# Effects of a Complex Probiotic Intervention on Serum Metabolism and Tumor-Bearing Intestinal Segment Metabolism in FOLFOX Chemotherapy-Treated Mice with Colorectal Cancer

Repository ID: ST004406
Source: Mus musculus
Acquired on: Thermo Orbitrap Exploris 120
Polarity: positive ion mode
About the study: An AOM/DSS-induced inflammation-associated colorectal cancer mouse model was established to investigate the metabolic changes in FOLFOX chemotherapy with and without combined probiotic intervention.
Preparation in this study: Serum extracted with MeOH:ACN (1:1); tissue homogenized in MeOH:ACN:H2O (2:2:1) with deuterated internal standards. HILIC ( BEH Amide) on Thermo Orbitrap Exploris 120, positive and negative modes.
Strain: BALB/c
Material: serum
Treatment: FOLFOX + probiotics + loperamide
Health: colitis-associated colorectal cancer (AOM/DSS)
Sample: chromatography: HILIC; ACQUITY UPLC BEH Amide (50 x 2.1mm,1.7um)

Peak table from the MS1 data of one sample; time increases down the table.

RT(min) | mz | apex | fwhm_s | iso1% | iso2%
0.45 | 382.295 | 1.9e6 | 3 | - | -
0.45 | 792.552 | 1.8e6 | 3 | - | -
0.45 | 794.566 | 1.3e6 | 3 | - | -
0.45 | 783.641 | 1.2e6 | 4 | - | -
0.45 | 675.543 | 7.5e5 | 7 | - | -
0.45 | 122.081 | 6.3e5 | 12 | - | -
0.45 | 279.159 | 5.3e5 | 14 | - | -
0.45 | 336.253 | 5.1e5 | 5 | - | -
0.45 | 207.076 | 4.6e5 | 7 | - | -
0.45 | 237.148 | 4.6e5 | 12 | - | -
0.45 | 145.076 | 3.9e5 | 3 | - | -
0.46 | 240.180 | 2.7e6 | 3 | - | -
0.46 | 218.092 | 2.3e6 | 7 | - | -
0.46 | 689.559 | 2.2e6 | 7 | 43 | 12
0.46 | 729.593 | 1.7e6 | 9 | - | -
0.46 | 78.175 | 1.7e6 | 7 | - | -
0.46 | 89.060 | 1.7e6 | 3 | - | -
0.46 | 212.149 | 1.2e6 | 3 | - | -
0.46 | 233.079 | 1.2e6 | 3 | - | -
0.46 | 757.625 | 9.7e5 | 7 | - | -
0.46 | 133.086 | 8.7e5 | 5 | - | -
0.46 | 725.561 | 6.7e5 | 7 | - | -
0.46 | 835.663 | 5.0e5 | 4 | 48 | -
0.46 | 717.592 | 4.9e5 | 5 | - | -
0.46 | 118.086 | 3.1e5 | 5 | - | -
0.46 | 304.144 | 3.1e5 | 3 | - | -
0.47 | 785.653 | 3.1e6 | 7 | - | -
0.47 | 731.608 | 2.4e6 | 7 | 47 | 12
0.47 | 799.671 | 2.1e6 | 7 | - | -
0.47 | 173.078 | 1.1e6 | 5 | - | -
0.47 | 193.122 | 9.8e5 | 5 | - | -
0.47 | 168.123 | 6.5e5 | 3 | - | -
0.47 | 90.410 | 5.5e5 | 7 | - | -
0.47 | 833.656 | 4.3e5 | 5 | - | -
0.47 | 277.105 | 4.2e5 | 3 | - | -
0.47 | 331.155 | 3.5e5 | 3 | - | -
0.47 | 90.186 | 3.4e5 | 5 | - | -
0.47 | 181.028 | 3.3e5 | 7 | - | -
0.47 | 834.643 | 3.2e5 | 3 | - | -
0.47 | 707.594 | 3.0e5 | 3 | - | -
0.47 | 97.076 | 2.8e5 | 5 | - | -
0.47 | 90.521 | 2.5e5 | 5 | - | -
0.48 | 299.149 | 2.5e6 | 3 | - | -
0.48 | 279.232 | 2.0e6 | 3 | - | -
0.48 | 337.235 | 1.9e6 | 3 | 21 | -
0.48 | 321.131 | 1.4e6 | 3 | - | -
0.48 | 165.076 | 1.2e6 | 3 | - | -
0.48 | 306.264 | 1.2e6 | 2 | - | -
0.48 | 256.175 | 1.1e6 | 3 | - | -
0.48 | 135.080 | 8.0e5 | 3 | - | -
0.48 | 315.253 | 7.9e5 | 3 | - | -
0.48 | 261.131 | 5.3e5 | 3 | - | -
0.48 | 676.547 | 4.0e5 | 5 | - | -
0.48 | 394.258 | 2.9e5 | 3 | - | -
0.48 | 396.274 | 2.8e5 | 3 | - | -
0.49 | 283.175 | 3.2e6 | 4 | 14 | -
0.49 | 398.290 | 2.4e6 | 3 | 24 | -
0.49 | 298.274 | 2.3e6 | 3 | - | -
0.49 | 335.221 | 2.3e6 | 4 | 19 | -
0.49 | 280.263 | 2.2e6 | 3 | - | -
0.49 | 370.259 | 1.7e6 | 3 | 32 | -
0.49 | 375.214 | 1.0e6 | 3 | - | -
0.49 | 391.188 | 6.0e5 | 3 | - | -
0.50 | 494.405 | 2.4e6 | 3 | - | -
0.50 | 235.108 | 9.0e5 | 3 | - | -
0.50 | 349.183 | 3.5e5 | 3 | - | -
0.50 | 140.118 | 3.3e5 | 6 | - | -
0.50 | 740.564 | 3.3e5 | 3 | - | -
0.50 | 426.357 | 3.0e5 | 5 | - | -
0.50 | 84.081 | 3.0e5 | 11 | - | -
0.51 | 718.581 | 3.0e6 | 3 | 38 | -
0.51 | 327.201 | 2.5e6 | 4 | - | -
0.51 | 792.553 | 1.6e6 | 3 | 57 | -
0.51 | 538.431 | 1.1e6 | 3 | - | -
0.51 | 251.128 | 5.2e5 | 3 | - | -
0.51 | 130.086 | 5.0e5 | 5 | - | -
0.51 | 231.014 | 4.9e5 | 3 | - | -
0.51 | 365.157 | 4.6e5 | 3 | - | -
0.51 | 714.551 | 4.2e5 | 3 | - | -
0.51 | 760.657 | 3.6e5 | 6 | - | -
0.51 | 130.159 | 2.9e5 | 5 | - | -
0.51 | 767.539 | 2.4e5 | 5 | - | -
0.52 | 716.566 | 3.1e6 | 3 | - | -
0.52 | 111.055 | 1.6e6 | 8 | - | -
0.52 | 371.227 | 1.4e6 | 4 | - | -
0.52 | 188.967 | 1.3e6 | 3 | - | -
0.52 | 344.189 | 1.2e6 | 3 | - | -
0.52 | 108.056 | 1.2e6 | 10 | - | -
0.52 | 219.174 | 8.8e5 | 2 | - | -
0.52 | 177.066 | 8.5e5 | 3 | - | -
0.52 | 116.071 | 7.7e5 | 3 | - | -
0.52 | 760.492 | 7.1e5 | 6 | - | -
0.52 | 140.002 | 6.5e5 | 6 | - | -
0.52 | 124.043 | 5.3e5 | 3 | - | -
0.52 | 760.467 | 3.3e5 | 3 | - | -
0.53 | 804.629 | 3.4e6 | 3 | - | -
0.53 | 844.621 | 3.3e6 | 3 | - | -
0.53 | 904.714 | 2.4e6 | 3 | - | -
0.53 | 878.570 | 2.2e6 | 2 | - | -
0.53 | 94.071 | 2.2e6 | 3 | - | -
0.53 | 86.060 | 1.5e6 | 3 | - | -
0.53 | 386.254 | 8.0e5 | 3 | - | -
0.53 | 409.183 | 6.1e5 | 3 | - | -
0.53 | 453.210 | 5.9e5 | 3 | - | -
0.53 | 199.001 | 4.1e5 | 8 | - | -
0.53 | 827.570 | 2.8e5 | 7 | - | -
0.54 | 90.957 | 2.6e6 | 3 | - | -
0.54 | 767.615 | 2.6e6 | 3 | - | -
0.54 | 894.693 | 2.5e6 | 3 | 61 | -
0.54 | 892.677 | 2.2e6 | 2 | - | -
0.54 | 91.405 | 1.6e6 | 3 | - | -
0.54 | 87.176 | 1.6e6 | 9 | - | -
0.54 | 884.614 | 1.4e6 | 3 | - | -
0.54 | 842.605 | 1.1e6 | 2 | - | -
0.56 | 90.290 | 3.6e6 | 3 | - | -
0.56 | 872.555 | 3.5e6 | 3 | - | -
0.56 | 520.333 | 2.5e6 | 5 | - | -
0.56 | 88.290 | 2.4e6 | 3 | - | -
0.56 | 93.069 | 2.2e6 | 3 | - | -
0.56 | 802.573 | 2.2e6 | 2 | 56 | -
0.56 | 85.287 | 2.0e6 | 3 | - | -
0.56 | 870.691 | 1.9e6 | 3 | 33 | -
0.56 | 87.842 | 1.8e6 | 3 | - | -
0.56 | 91.625 | 1.8e6 | 3 | - | -
0.56 | 93.182 | 1.3e6 | 3 | - | -
0.56 | 88.514 | 1.2e6 | 3 | - | -
0.56 | 88.401 | 1.1e6 | 3 | - | -
0.56 | 90.402 | 1.1e6 | 2 | - | -
0.56 | 88.066 | 1.0e6 | 3 | - | -
0.57 | 846.537 | 3.2e6 | 3 | - | -
0.57 | 764.559 | 2.4e6 | 3 | 54 | -
0.57 | 828.687 | 2.2e6 | 4 | - | -
0.57 | 87.288 | 1.5e6 | 5 | - | -
0.57 | 744.628 | 1.0e6 | 3 | - | -
0.58 | 90.403 | 2.8e6 | 2 | - | -
0.58 | 302.305 | 2.1e6 | 4 | - | -
0.58 | 88.510 | 2.1e6 | 4 | - | -
0.58 | 802.669 | 1.9e6 | 5 | 50 | -
0.58 | 738.543 | 1.5e6 | 3 | - | -
0.58 | 85.399 | 1.4e6 | 2 | - | -
0.59 | 87.736 | 3.0e6 | 5 | - | -
0.59 | 88.958 | 2.7e6 | 3 | - | -
0.59 | 90.515 | 1.6e6 | 4 | - | -
0.59 | 89.069 | 1.1e6 | 5 | - | -
0.59 | 775.641 | 9.6e5 | 3 | - | -
0.59 | 87.847 | 6.2e5 | 5 | - | -
0.60 | 85.955 | 1.7e6 | 4 | - | -
0.60 | 196.652 | 1.0e6 | 7 | - | -
0.60 | 754.537 | 9.1e5 | 4 | - | -
0.61 | 85.843 | 3.5e6 | 5 | - | -
0.61 | 828.612 | 9.8e5 | 8 | - | -
0.61 | 193.098 | 9.4e5 | 4 | - | -
0.61 | 86.067 | 6.7e5 | 5 | - | -
0.62 | 189.645 | 2.0e6 | 5 | - | -
0.62 | 785.081 | 1.9e6 | 3 | - | -
0.62 | 86.728 | 1.9e6 | 5 | - | -
0.62 | 784.076 | 1.5e6 | 5 | - | -
0.62 | 771.066 | 1.5e6 | 4 | - | -
0.62 | 823.545 | 1.5e6 | 4 | - | -
0.62 | 189.767 | 1.3e6 | 4 | - | -
0.62 | 82.728 | 1.2e6 | 4 | - | -
0.62 | 716.557 | 1.2e6 | 5 | - | -
0.62 | 190.148 | 9.3e5 | 4 | - | -
0.62 | 190.019 | 9.3e5 | 4 | - | -
0.62 | 86.840 | 6.8e5 | 5 | - | -
0.63 | 769.553 | 3.4e6 | 5 | 79 | -
0.63 | 740.519 | 3.1e6 | 6 | 57 | -
0.63 | 728.561 | 3.0e6 | 7 | 44 | -
0.63 | 700.526 | 2.8e6 | 5 | - | -
0.63 | 764.524 | 2.7e6 | 5 | - | -
0.63 | 766.534 | 2.4e6 | 5 | - | -
0.63 | 726.538 | 2.3e6 | 7 | - | -
0.63 | 81.395 | 1.8e6 | 5 | - | -
0.63 | 719.579 | 1.7e6 | 4 | - | -
0.63 | 84.062 | 1.5e6 | 5 | - | -
0.63 | 82.953 | 1.0e6 | 3 | - | -
0.63 | 81.507 | 9.3e5 | 3 | - | -
0.63 | 88.503 | 8.1e5 | 4 | - | -
0.63 | 189.894 | 5.9e5 | 4 | - | -
0.64 | 742.537 | 2.6e6 | 5 | 72 | -
0.64 | 564.360 | 1.2e6 | 10 | - | -
0.64 | 81.842 | 1.0e6 | 4 | - | -
0.64 | 772.533 | 9.8e5 | 7 | - | -
0.67 | 702.539 | 2.6e6 | 6 | - | -
0.67 | 86.096 | 1.9e6 | 5 | - | -
0.67 | 398.761 | 1.2e6 | 4 | - | -
0.67 | 168.065 | 4.7e5 | 8 | - | -
0.68 | 826.596 | 1.9e6 | 5 | 55 | -
0.68 | 529.529 | 1.7e6 | 3 | 33 | -
0.68 | 573.555 | 1.6e6 | 3 | 45 | -
0.68 | 266.186 | 1.3e6 | 3 | - | -
0.68 | 428.777 | 8.6e5 | 3 | - | -
0.68 | 366.336 | 4.7e5 | 4 | - | -
0.68 | 850.596 | 4.4e5 | 3 | - | -
0.68 | 344.228 | 4.2e5 | 43 | - | -
0.68 | 794.607 | 3.9e5 | 4 | - | -
0.68 | 174.074 | 3.7e5 | 14 | - | -
0.68 | 100.112 | 2.5e5 | 7 | - | -
0.68 | 83.400 | 2.0e5 | 3 | - | -
0.69 | 108.055 | 1.0e6 | 5 | - | -
0.69 | 150.058 | 9.1e5 | 4 | - | -
0.69 | 617.583 | 8.8e5 | 3 | - | -
0.69 | 83.060 | 7.5e5 | 40 | - | -
0.69 | 839.636 | 5.3e5 | 4 | - | -
0.69 | 822.554 | 4.9e5 | 5 | - | -
0.69 | 258.279 | 3.5e5 | 4 | - | -
0.69 | 242.284 | 3.3e5 | 5 | - | -
0.69 | 782.532 | 3.3e5 | 4 | - | -
0.69 | 696.439 | 3.0e5 | 5 | - | -
0.69 | 338.342 | 2.2e5 | 8 | - | -
0.70 | 274.274 | 1.8e6 | 5 | 16 | -
0.70 | 804.608 | 1.6e6 | 9 | - | -
0.70 | 279.083 | 1.0e6 | 5 | - | -
0.70 | 90.091 | 6.7e5 | 39 | - | -
0.70 | 866.624 | 6.7e5 | 5 | 67 | -
0.70 | 836.550 | 6.5e5 | 4 | 53 | 103
0.70 | 661.606 | 4.1e5 | 3 | - | -
0.70 | 823.543 | 3.2e5 | 9 | - | -
0.70 | 309.109 | 2.7e5 | 5 | - | -
0.70 | 792.638 | 2.6e5 | 4 | - | -
0.70 | 101.071 | 2.5e5 | 7 | - | -
0.70 | 159.008 | 2.3e5 | 3 | - | -
0.70 | 78.175 | 2.3e5 | 7 | - | -
0.70 | 111.092 | 1.7e5 | 33 | - | -
0.71 | 780.589 | 9.4e5 | 9 | 47 | -
0.71 | 244.263 | 6.0e5 | 5 | - | -
0.71 | 116.071 | 5.9e5 | 7 | - | -
0.71 | 692.520 | 4.8e5 | 5 | - | -
0.71 | 149.023 | 4.3e5 | 73 | - | -
0.71 | 793.553 | 3.7e5 | 8 | - | -
0.71 | 701.563 | 3.1e5 | 6 | - | -
0.71 | 805.551 | 2.7e5 | 4 | - | -
0.71 | 215.085 | 2.6e5 | 4 | - | -
0.71 | 256.190 | 2.3e5 | 6 | - | -
0.71 | 89.178 | 2.0e5 | 6 | - | -
0.71 | 236.164 | 1.7e5 | 9 | - | -
0.71 | 775.640 | 1.5e5 | 3 | - | -
0.71 | 401.261 | 1.3e5 | 8 | - | -
0.72 | 842.624 | 8.1e5 | 7 | 68 | -
0.72 | 171.149 | 7.4e5 | 42 | - | -
0.72 | 759.644 | 5.8e5 | 6 | - | -
0.72 | 113.071 | 5.3e5 | 6 | - | -
0.72 | 99.055 | 5.0e5 | 8 | - | -
0.72 | 252.159 | 4.7e5 | 9 | - | -
0.72 | 172.087 | 3.3e5 | 31 | - | -
0.72 | 394.295 | 3.2e5 | 5 | - | -
0.72 | 97.076 | 3.0e5 | 33 | - | -
0.72 | 200.997 | 3.0e5 | 28 | - | -
0.72 | 870.654 | 2.9e5 | 5 | - | -
0.72 | 844.527 | 2.9e5 | 19 | - | -
0.72 | 252.126 | 2.7e5 | 4 | - | -
0.72 | 864.572 | 2.4e5 | 4 | - | -
0.72 | 102.091 | 2.1e5 | 47 | - | -
0.72 | 185.071 | 1.5e5 | 21 | - | -
0.73 | 173.071 | 2.5e6 | 23 | - | -
0.73 | 300.290 | 8.1e5 | 5 | - | -
0.73 | 99.092 | 5.9e5 | 23 | - | -
0.73 | 158.060 | 5.2e5 | 18 | - | -
0.73 | 149.071 | 4.6e5 | 22 | - | -
0.73 | 81.045 | 3.7e5 | 31 | - | -
0.73 | 208.133 | 2.7e5 | 6 | - | -
0.73 | 306.124 | 2.6e5 | 29 | - | -
0.73 | 234.149 | 2.3e5 | 4 | - | -
0.73 | 174.079 | 2.2e5 | 12 | - | -
0.73 | 846.541 | 2.1e5 | 17 | - | -
0.73 | 137.071 | 2.1e5 | 21 | - | -
0.73 | 205.118 | 2.0e5 | 3 | - | -
0.73 | 228.196 | 1.7e5 | 29 | - | -
0.73 | 126.055 | 1.5e5 | 40 | - | -
0.74 | 226.180 | 2.2e6 | 4 | 13 | -
0.74 | 86.060 | 2.2e6 | 34 | - | -
0.74 | 108.056 | 1.8e6 | 27 | - | -
0.74 | 246.134 | 1.2e6 | 7 | - | -
0.74 | 805.620 | 7.4e5 | 7 | - | -
0.74 | 140.082 | 6.4e5 | 5 | - | -
0.74 | 198.185 | 5.3e5 | 3 | - | -
0.74 | 130.086 | 5.2e5 | 11 | - | -
0.74 | 242.113 | 5.0e5 | 5 | - | -
0.74 | 511.303 | 4.9e5 | 18 | - | -
0.74 | 180.175 | 4.7e5 | 3 | - | -
0.74 | 266.173 | 3.6e5 | 4 | - | -
0.74 | 110.071 | 3.5e5 | 33 | - | -
0.74 | 122.071 | 3.3e5 | 31 | - | -
0.74 | 544.340 | 3.0e5 | 16 | - | -
0.74 | 135.044 | 2.9e5 | 28 | - | -
0.74 | 167.074 | 2.5e5 | 5 | - | -
0.74 | 104.071 | 2.4e5 | 62 | - | -
0.74 | 147.055 | 2.2e5 | 26 | - | -
0.74 | 199.108 | 1.9e5 | 7 | - | -
0.74 | 540.447 | 1.9e5 | 46 | - | -
0.74 | 904.587 | 1.5e5 | 29 | - | -
0.74 | 129.102 | 1.4e5 | 26 | - | -
0.75 | 244.191 | 1.9e6 | 5 | 14 | -
0.75 | 171.092 | 1.8e6 | 21 | 13 | -
0.75 | 218.092 | 1.4e6 | 27 | 16 | -
0.75 | 167.093 | 1.2e6 | 5 | - | -
0.75 | 144.982 | 1.0e6 | 27 | - | -
0.75 | 175.087 | 8.7e5 | 26 | - | -
0.75 | 154.053 | 6.9e5 | 4 | - | -
0.75 | 125.071 | 5.7e5 | 38 | - | -
0.75 | 167.082 | 5.2e5 | 21 | - | -
0.75 | 177.066 | 4.9e5 | 31 | - | -
0.75 | 818.588 | 3.3e5 | 8 | 62 | -
0.75 | 170.071 | 3.2e5 | 27 | - | -
0.75 | 130.065 | 2.9e5 | 32 | - | -
0.75 | 84.044 | 2.9e5 | 31 | - | -
0.75 | 191.023 | 2.7e5 | 5 | - | -
0.75 | 337.274 | 2.2e5 | 7 | - | -
0.75 | 472.218 | 2.1e5 | 11 | - | -
0.75 | 522.357 | 2.1e5 | 19 | - | -
0.75 | 219.076 | 1.9e5 | 21 | - | -
0.75 | 795.070 | 1.9e5 | 5 | - | -
0.75 | 517.331 | 1.8e5 | 7 | - | -
0.75 | 421.259 | 1.6e5 | 7 | - | -
0.75 | 102.055 | 1.5e5 | 29 | - | -
0.75 | 137.046 | 1.5e5 | 4 | - | -
0.75 | 672.526 | 1.3e5 | 40 | - | -
0.75 | 88.051 | 1.2e5 | 22 | - | -
0.76 | 85.076 | 5.6e5 | 19 | - | -
0.76 | 228.123 | 3.7e5 | 5 | - | -
0.76 | 770.481 | 3.4e5 | 15 | - | -
0.76 | 207.076 | 3.1e5 | 18 | - | -
0.76 | 614.484 | 2.9e5 | 37 | - | -
0.76 | 568.341 | 2.9e5 | 16 | - | -
0.76 | 411.322 | 2.5e5 | 15 | - | -
0.76 | 337.238 | 2.5e5 | 9 | - | -
0.76 | 84.734 | 2.1e5 | 10 | - | -
0.76 | 153.058 | 1.9e5 | 3 | - | -
0.78 | 272.186 | 5.2e5 | 14 | - | -
0.78 | 191.082 | 4.7e5 | 21 | - | -
0.78 | 524.371 | 4.6e5 | 21 | - | -
0.78 | 500.304 | 3.3e5 | 12 | - | -
0.78 | 902.577 | 3.0e5 | 35 | - | -
0.78 | 344.316 | 3.0e5 | 3 | - | -
0.78 | 245.095 | 2.9e5 | 5 | - | -
0.78 | 339.289 | 2.2e5 | 11 | - | -
0.78 | 72.044 | 2.1e5 | 6 | - | -
0.78 | 828.554 | 1.9e5 | 23 | - | -
0.78 | 181.108 | 1.9e5 | 9 | - | -
0.78 | 291.113 | 1.5e5 | 25 | - | -
0.78 | 409.307 | 1.5e5 | 13 | - | -
0.78 | 144.102 | 1.4e5 | 17 | - | -
0.78 | 510.290 | 1.4e5 | 15 | - | -
0.78 | 127.087 | 1.3e5 | 21 | - | -
0.78 | 464.283 | 1.2e5 | 10 | - | -
0.79 | 776.580 | 3.3e6 | 10 | 51 | -
0.79 | 774.564 | 1.8e6 | 12 | 55 | -
0.79 | 767.541 | 7.4e5 | 12 | - | -
0.79 | 758.641 | 6.0e5 | 8 | - | -
0.79 | 279.159 | 5.1e5 | 72 | - | -
0.79 | 181.097 | 3.5e5 | 6 | - | -
0.79 | 291.080 | 3.2e5 | 5 | - | -
0.79 | 307.108 | 2.6e5 | 23 | - | -
0.79 | 881.505 | 2.6e5 | 13 | 54 | -
0.79 | 270.113 | 2.0e5 | 27 | - | -
0.79 | 92.037 | 1.8e5 | 52 | - | -
0.79 | 465.286 | 1.8e5 | 9 | - | -
0.79 | 600.468 | 1.7e5 | 16 | - | -
0.79 | 423.275 | 1.6e5 | 7 | - | -
0.79 | 187.225 | 1.6e5 | 46 | - | -
0.79 | 128.071 | 1.6e5 | 13 | - | -
0.79 | 211.119 | 1.6e5 | 5 | - | -
0.79 | 205.086 | 1.5e5 | 40 | - | -
0.79 | 86.287 | 1.5e5 | 10 | - | -
0.79 | 438.379 | 1.4e5 | 29 | - | -
0.79 | 286.101 | 1.4e5 | 7 | - | -
0.79 | 88.022 | 1.3e5 | 24 | - | -
0.79 | 131.081 | 1.3e5 | 5 | - | -
0.80 | 242.175 | 8.2e5 | 7 | 14 | -
0.80 | 318.300 | 6.4e5 | 9 | - | -
0.80 | 790.559 | 3.6e5 | 10 | - | -
0.80 | 146.060 | 2.9e5 | 27 | - | -
0.80 | 221.092 | 2.9e5 | 7 | - | -
0.80 | 909.534 | 1.9e5 | 20 | - | -
0.80 | 195.069 | 1.8e5 | 4 | - | -
0.80 | 209.074 | 1.8e5 | 4 | - | -
0.80 | 883.517 | 1.5e5 | 10 | - | -
0.80 | 485.287 | 1.5e5 | 17 | - | -
0.80 | 152.071 | 1.4e5 | 25 | - | -
0.80 | 893.561 | 1.3e5 | 19 | - | -
0.80 | 802.672 | 1.2e5 | 16 | - | -
0.80 | 577.482 | 1.0e5 | 5 | - | -
0.81 | 122.081 | 5.8e5 | 32 | - | -
0.81 | 192.048 | 3.2e5 | 5 | - | -
0.81 | 97.040 | 2.8e5 | 30 | - | -
0.81 | 118.086 | 2.5e5 | 31 | - | -
0.81 | 584.473 | 2.3e5 | 42 | - | -
0.81 | 139.050 | 2.1e5 | 4 | - | -
0.81 | 204.065 | 1.7e5 | 3 | - | -
0.81 | 355.188 | 1.7e5 | 3 | - | -
0.81 | 146.081 | 1.5e5 | 9 | - | -
0.82 | 186.221 | 1.0e6 | 74 | - | -
0.82 | 339.214 | 3.0e5 | 6 | - | -
0.82 | 400.306 | 2.7e5 | 7 | - | -
0.82 | 308.139 | 2.4e5 | 5 | - | -
0.82 | 447.311 | 2.3e5 | 4 | - | -
0.82 | 430.391 | 2.1e5 | 3 | - | -
0.82 | 771.484 | 1.9e5 | 13 | - | -
0.82 | 132.987 | 1.8e5 | 12 | - | -
0.82 | 678.470 | 1.7e5 | 17 | - | -
